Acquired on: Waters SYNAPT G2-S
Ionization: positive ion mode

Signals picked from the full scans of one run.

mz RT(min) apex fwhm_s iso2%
284.901 0.37 1.8e2 16 -
156.890 0.43 5.0e2 21 -
110.071 0.62 5.4e3 32 -
314.084 0.77 4.7e3 20 -
241.129 0.77 4.0e3 17 -
166.097 0.77 3.9e3 12 -
258.979 0.77 2.8e3 12 -
171.076 0.77 2.7e3 12 -
152.070 0.77 2.7e3 37 -
160.097 0.77 2.4e3 32 -
173.092 0.77 2.3e3 12 -
129.066 0.77 2.1e3 29 -
330.058 0.77 2.0e3 17 -
115.087 0.77 1.7e3 12 -
189.073 0.77 1.5e3 12 -
157.060 0.77 1.4e3 17 -
226.068 0.85 4.6e3 37 -
188.102 0.85 3.8e3 13 -
251.101 0.85 2.7e3 24 -
220.062 0.85 2.2e3 20 -
332.094 0.85 1.9e3 17 -
126.066 0.85 1.6e3 17 -
191.043 0.85 1.5e3 24 -
186.075 0.85 1.4e3 29 -
255.133 0.85 1.2e3 25 -
111.055 0.85 9.2e2 17 -
393.981 0.91 5.3e3 20 -
269.073 0.91 4.7e3 17 -
224.052 0.91 4.6e3 12 -
124.076 0.91 4.4e3 17 -
332.132 0.91 4.0e3 15 -
346.122 0.91 2.7e3 12 -
229.031 0.91 2.3e3 15 -
112.039 0.91 2.2e3 20 -
341.026 0.91 1.8e3 12 -
248.111 0.91 1.6e3 20 -
197.053 0.91 1.0e3 17 -
201.955 0.99 4.4e3 24 -
153.040 0.99 4.2e3 12 -
182.066 0.99 2.5e3 20 -
158.092 0.99 2.1e3 20 -
136.014 0.99 1.4e3 15 -
212.053 1.05 5.3e3 20 -
383.092 1.05 4.6e3 12 -
230.101 1.05 4.2e3 20 -
147.044 1.05 4.2e3 20 -
180.102 1.05 3.7e3 17 -
112.076 1.05 3.5e3 29 -
196.082 1.05 3.2e3 20 -
322.037 1.05 3.0e3 20 -
248.149 1.05 2.8e3 20 -
150.054 1.05 2.7e3 32 -
184.096 1.05 2.3e3 24 -
313.082 1.05 2.2e3 24 -
230.138 1.05 2.1e3 20 -
172.096 1.05 2.0e3 29 -
308.084 1.05 1.7e3 24 -
175.107 1.05 1.4e3 20 -
242.101 1.05 1.1e3 29 -
178.050 1.05 8.6e2 15 -
316.101 1.05 7.5e2 37 -
284.019 1.10 4.9e3 24 -
160.108 1.10 4.9e3 12 -
216.032 1.10 4.5e3 24 -
306.000 1.10 3.8e3 24 -
303.069 1.10 3.8e3 24 -
309.057 1.10 3.4e3 12 -
238.092 1.10 3.3e3 15 -
300.106 1.10 3.3e3 24 -
245.097 1.10 3.2e3 20 -
269.110 1.10 3.1e3 15 -
274.102 1.10 3.1e3 24 -
204.063 1.10 2.7e3 24 -
271.139 1.10 2.7e3 15 -
116.107 1.10 2.7e3 12 -
167.031 1.10 2.7e3 28 -
149.022 1.10 2.6e3 24 -
235.079 1.10 2.6e3 28 -
339.092 1.10 2.5e3 15 -
224.066 1.10 2.0e3 20 -
384.186 1.10 1.7e3 28 -
227.138 1.10 1.7e3 20 -
395.057 1.10 1.3e3 20 -
177.066 1.10 1.3e3 12 -
270.108 1.10 1.2e3 20 -
182.045 1.10 1.2e3 20 -
288.086 1.10 1.1e3 28 -
260.054 1.10 1.0e3 37 -
111.044 1.10 9.3e2 25 -
398.152 1.10 7.7e2 17 -
355.087 1.10 6.6e2 20 -
181.049 1.18 5.3e3 12 -
112.051 1.18 4.8e3 33 -
213.086 1.18 4.5e3 17 -
236.114 1.18 4.3e3 20 -
125.023 1.18 4.2e3 25 -
198.074 1.18 4.0e3 20 -
121.065 1.18 3.6e3 20 -
163.086 1.18 3.6e3 20 -
152.057 1.18 2.6e3 28 -
183.076 1.18 2.4e3 17 -
261.092 1.18 2.1e3 20 -
395.079 1.18 2.1e3 20 -
245.062 1.18 1.8e3 16 -
258.110 1.18 1.7e3 24 -
121.076 1.18 1.7e3 20 -
253.075 1.18 1.6e3 60 -
345.078 1.18 1.5e3 28 -
234.036 1.18 1.5e3 20 -
246.037 1.18 1.3e3 20 -
260.074 1.18 1.3e3 25 -
276.179 1.18 9.7e2 20 -
289.146 1.18 8.6e2 28 -
268.127 1.18 6.3e2 32 -
253.115 1.24 3.8e3 16 -
164.107 1.24 3.7e3 16 -
185.092 1.24 3.6e3 16 -
167.081 1.24 3.1e3 12 -
199.057 1.24 2.9e3 25 -
267.076 1.24 2.6e3 21 -
369.077 1.24 2.4e3 16 -
149.071 1.24 2.1e3 20 -
274.163 1.24 1.9e3 16 -
242.063 1.24 1.6e3 16 -
281.074 1.24 1.5e3 16 -
265.128 1.24 1.4e3 12 -
215.051 1.24 1.3e3 23 -
230.044 1.24 1.2e3 21 -
186.020 1.24 1.1e3 37 -
156.138 1.24 8.4e2 21 -
207.074 1.24 8.3e2 28 -
133.077 1.24 8.3e2 21 -
373.099 1.24 7.9e2 20 -
231.132 1.24 6.5e2 20 -
185.042 1.32 4.0e3 20 -
196.096 1.32 3.9e3 33 -
270.095 1.32 3.5e3 20 -
237.085 1.32 2.5e3 28 -
288.121 1.32 2.1e3 28 -
266.043 1.32 5.7e2 16 -
108.045 1.38 3.7e3 16 -
256.117 1.38 3.5e3 20 -
244.060 1.38 3.5e3 20 -
234.964 1.38 2.4e3 16 -
208.059 1.38 1.7e3 48 -
356.169 1.38 1.1e3 32 -
359.035 1.38 1.1e3 20 -
163.049 1.38 7.8e2 20 -
261.096 1.46 2.1e3 12 -
159.064 1.46 1.7e3 15 -
181.060 1.46 1.1e3 17 -
407.113 1.46 9.2e2 28 -
179.055 1.46 7.4e2 15 -
212.102 1.52 4.5e3 20 -
322.037 1.52 4.5e3 20 -
148.039 1.52 3.6e3 17 -
112.076 1.52 2.4e3 17 -
243.073 1.52 2.4e3 15 -
273.057 1.52 2.0e3 36 -
250.959 1.52 1.3e3 23 -
113.964 1.52 9.1e2 33 -
137.987 1.52 9.0e2 20 -
279.093 1.57 3.1e3 20 -
240.086 1.57 2.5e3 49 -
128.071 1.57 1.9e3 15 -
229.067 1.57 1.8e3 29 -
265.055 1.57 9.4e2 17 -
459.135 1.57 7.4e2 36 -
156.064 1.71 5.4e3 17 -
283.138 1.71 5.3e3 13 -
137.071 1.71 5.1e3 17 -
389.128 1.71 4.8e3 17 -
230.081 1.71 4.0e3 38 -
169.097 1.71 3.4e3 34 -
180.102 1.71 3.2e3 46 -
160.096 1.71 3.1e3 25 -
127.039 1.79 5.2e3 29 -
212.090 1.79 4.8e3 38 -
138.091 1.79 4.6e3 51 -
297.105 1.79 4.3e3 17 -
356.132 1.79 3.7e3 34 -
140.070 1.79 3.3e3 41 -
150.055 1.79 2.8e3 38 -
253.066 1.79 2.7e3 46 -
191.081 1.79 2.4e3 12 -
210.075 1.79 2.4e3 58 -
249.133 1.79 1.9e3 17 -
179.118 1.79 1.4e3 24 -
180.065 1.85 5.3e3 21 -
236.091 1.85 5.2e3 51 -
286.071 1.85 4.7e3 29 -
238.106 1.85 4.6e3 29 -
218.081 1.85 4.4e3 26 -
241.068 1.85 4.3e3 13 -
253.117 1.85 4.1e3 38 -
222.112 1.85 3.9e3 26 -
224.091 1.85 3.8e3 29 -
211.143 1.85 3.7e3 13 -
234.076 1.85 3.6e3 26 -
241.118 1.85 3.6e3 47 -
